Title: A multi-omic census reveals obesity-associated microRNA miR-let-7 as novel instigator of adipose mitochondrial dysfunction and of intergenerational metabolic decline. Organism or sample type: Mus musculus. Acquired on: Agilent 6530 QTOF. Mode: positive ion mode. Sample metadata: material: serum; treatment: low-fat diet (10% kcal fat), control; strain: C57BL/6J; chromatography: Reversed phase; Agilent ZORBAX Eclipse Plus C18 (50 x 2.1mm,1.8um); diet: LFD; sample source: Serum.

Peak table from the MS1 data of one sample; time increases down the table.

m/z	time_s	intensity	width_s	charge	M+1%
217.105	251	9.5e2	3	-	-
160.097	251	1.7e3	3	-	-
599.619	251	1.4e3	3	-	-
225.110	251	1.3e3	4	-	-
110.010	251	1.2e3	14	-	-
108.960	251	7.7e2	3	-	-
274.112	251	3.7e3	2	-	-
472.780	251	2.4e3	1	-	-
924.008	251	1.6e3	4	-	-
81.938	251	1.3e3	12	-	-
141.088	251	8.2e2	3	-	-
84.960	251	7.8e2	7	-	-
61.008	252	1.8e3	12	-	-
144.063	252	1.6e3	2	-	-
174.059	252	1.3e3	3	-	-
154.966	252	9.8e2	3	-	-
149.987	252	7.4e2	8	-	-
284.113	252	3.0e3	2	-	-
89.060	252	9.0e2	2	-	-
116.071	252	9.0e2	9	-	-
130.966	252	8.7e2	12	-	-
419.312	252	7.8e2	9	-	-
465.186	252	7.5e2	1	-	-
913.883	252	7.1e2	2	-	-
224.127	252	7.0e2	2	-	-
540.778	252	7.0e2	1	-	-
177.111	252	6.9e2	2	-	-
364.164	252	6.8e2	1	-	-
575.209	252	3.0e3	2	1	33
245.101	252	2.3e3	3	-	-
340.185	252	1.6e3	2	-	-
553.229	252	1.6e3	2	-	-
188.075	252	1.2e3	2	-	-
240.142	252	1.2e3	3	-	-
263.140	252	1.1e3	7	-	-
944.545	252	7.2e2	3	-	-
972.440	253	2.3e3	1	-	-
950.453	253	1.2e3	2	-	-
223.116	253	1.1e3	3	-	-
565.557	253	3.8e3	3	3	80
847.827	253	3.2e3	2	2	68
560.231	253	2.3e3	2	3	81
424.419	253	2.2e3	3	2	46
555.568	253	2.0e3	3	-	-
565.219	253	1.1e3	3	-	-
554.911	253	1.0e3	3	3	120
421.170	253	7.0e2	2	-	-
662.308	253	3.7e3	2	2	73
498.254	253	2.5e3	2	1	32
192.104	253	2.3e3	2	-	-
840.341	253	2.2e3	3	2	68
879.442	253	2.0e3	2	1	57
420.425	253	1.5e3	3	2	40
509.220	253	1.1e3	2	-	-
847.338	253	1.0e3	2	-	-
156.100	253	8.8e2	2	-	-
810.895	253	8.7e2	2	-	-
424.670	254	2.0e3	2	-	-
440.226	254	1.9e3	1	2	39
718.322	254	1.8e3	2	1	40
206.087	254	1.7e3	1	-	-
834.344	254	9.8e2	2	-	-
835.729	254	8.5e2	3	2	76
634.338	254	4.2e3	2	1	29
748.401	254	1.6e3	2	2	77
840.229	254	1.2e3	2	1	77
837.229	254	1.1e3	2	2	151
834.250	254	1.0e3	5	2	70
824.741	254	9.2e2	2	-	-
997.197	254	9.1e2	2	-	-
174.111	254	9.1e2	3	-	-
748.654	254	2.1e3	2	-	-
740.358	254	1.8e3	1	2	72
598.922	254	1.5e3	2	-	-
735.773	254	1.4e3	3	2	75
748.150	254	1.3e3	2	-	-
556.245	254	1.2e3	2	-	-
103.039	254	1.1e3	3	-	-
188.071	254	1.0e3	3	-	-
842.845	254	1.0e3	4	2	92
851.346	254	7.7e2	3	-	-
76.041	255	1.8e3	2	-	-
569.288	255	1.3e3	2	-	-
473.268	255	1.2e3	3	-	-
656.320	255	1.2e3	3	1	40
849.227	255	8.6e2	2	-	-
343.181	255	7.3e2	3	-	-
997.530	255	1.0e3	2	-	-
347.134	255	4.0e3	2	-	-
597.785	255	2.2e3	2	2	64
781.332	255	1.6e3	2	-	-
262.165	255	1.6e3	1	-	-
311.170	255	1.6e3	2	-	-
621.240	255	1.4e3	2	-	-
295.140	255	1.0e3	2	-	-
261.137	255	8.0e2	3	-	-
312.166	256	2.3e3	2	-	-
685.855	256	1.3e3	2	-	-
620.747	256	1.1e3	2	-	-
259.100	256	8.6e2	2	-	-
838.447	256	4.2e3	2	-	-
619.232	256	2.7e3	2	-	-
144.081	256	3.6e3	2	-	-
114.067	256	3.0e3	9	-	-
597.264	256	1.2e3	3	-	-
110.011	256	8.5e2	4	-	-
595.073	257	3.8e3	2	-	-
594.820	257	2.7e3	2	2	94
792.760	257	2.4e3	2	3	150
595.569	257	1.0e3	2	-	-
614.274	257	8.3e2	3	-	-
378.177	257	7.8e2	2	-	-
372.224	257	2.7e3	2	-	-
151.035	257	7.5e2	13	-	-
325.147	257	4.2e3	2	2	24
665.254	257	1.8e3	2	-	-
333.143	257	1.1e3	2	-	-
671.267	257	9.5e2	2	-	-
314.170	257	8.4e2	2	-	-
219.042	258	2.2e3	3	-	-
548.289	258	8.7e2	2	-	-
90.009	258	8.1e2	2	-	-
84.960	258	7.7e2	5	-	-
91.505	258	7.3e2	2	-	-
109.075	258	7.0e2	6	-	-
136.055	258	9.9e2	2	-	-
223.991	258	8.8e2	3	-	-
179.125	258	8.1e2	3	-	-
360.210	258	7.8e2	3	-	-
453.234	259	2.4e3	2	1	29
130.008	259	2.0e3	13	-	-
668.853	259	1.4e3	2	-	-
802.634	259	1.0e3	3	-	-
195.994	259	8.8e2	8	-	-
517.296	259	8.6e2	1	-	-
283.167	259	7.0e2	2	-	-
182.985	259	4.2e3	28	-	-
179.991	259	1.8e3	9	-	-
110.011	259	1.1e3	9	-	-
669.031	259	1.0e3	3	-	-
188.075	259	9.3e2	3	-	-
113.963	259	8.5e2	7	-	-
131.930	259	7.5e2	6	-	-
803.018	259	7.1e2	3	-	-
125.986	259	2.8e3	10	-	-
122.964	259	1.2e3	14	-	-
802.418	259	1.1e3	2	-	-
1003.278	259	8.3e2	1	-	-
425.166	259	7.6e2	2	-	-
190.107	259	7.5e2	3	-	-
276.065	260	3.4e3	3	-	-
663.262	260	1.0e3	2	-	-
159.001	260	9.7e2	4	-	-
245.186	260	4.0e3	2	-	-
765.377	260	4.0e3	2	1	48
216.128	260	2.0e3	3	-	-
59.055	260	9.9e2	2	-	-
802.824	260	8.2e2	3	-	-
358.148	260	2.4e3	2	-	-
125.062	260	1.5e3	2	-	-
709.282	260	9.1e2	2	-	-
68.994	260	8.4e2	13	-	-
90.008	260	6.8e2	2	-	-
377.178	261	4.2e3	1	-	-
344.680	261	3.8e3	2	-	-
276.179	261	1.9e3	2	-	-
231.107	261	1.2e3	3	-	-
102.126	261	1.0e3	4	-	-
207.065	261	1.5e3	2	-	-
188.070	261	1.3e3	3	-	-
391.157	261	3.3e3	2	1	23
860.432	261	1.9e3	2	-	-
421.168	261	1.4e3	4	-	-
146.980	261	9.4e2	12	-	-
289.127	262	3.5e3	2	-	-
453.209	262	3.5e3	2	-	-
76.040	262	2.7e3	2	-	-
284.170	262	2.4e3	2	-	-
134.063	262	2.2e3	2	-	-
308.963	262	2.1e3	2	-	-
226.144	262	2.0e3	1	-	-
278.144	262	1.8e3	2	-	-
309.031	262	1.8e3	2	-	-
349.991	262	1.3e3	2	-	-
223.989	262	1.2e3	5	-	-
345.987	262	1.0e3	1	-	-
100.157	262	9.3e2	8	-	-
292.993	262	8.5e2	2	-	-
423.750	262	7.7e2	2	-	-
385.762	262	2.3e3	2	-	-
134.060	262	1.9e3	2	-	-
257.100	262	1.7e3	2	-	-
217.108	262	1.2e3	2	-	-
98.985	262	8.5e2	17	-	-
581.529	262	8.3e2	2	-	-
105.035	262	2.3e3	3	-	-
172.957	262	8.6e2	10	-	-
199.094	262	7.1e2	2	-	-
114.128	263	3.7e3	2	-	-
476.277	263	8.0e2	2	-	-
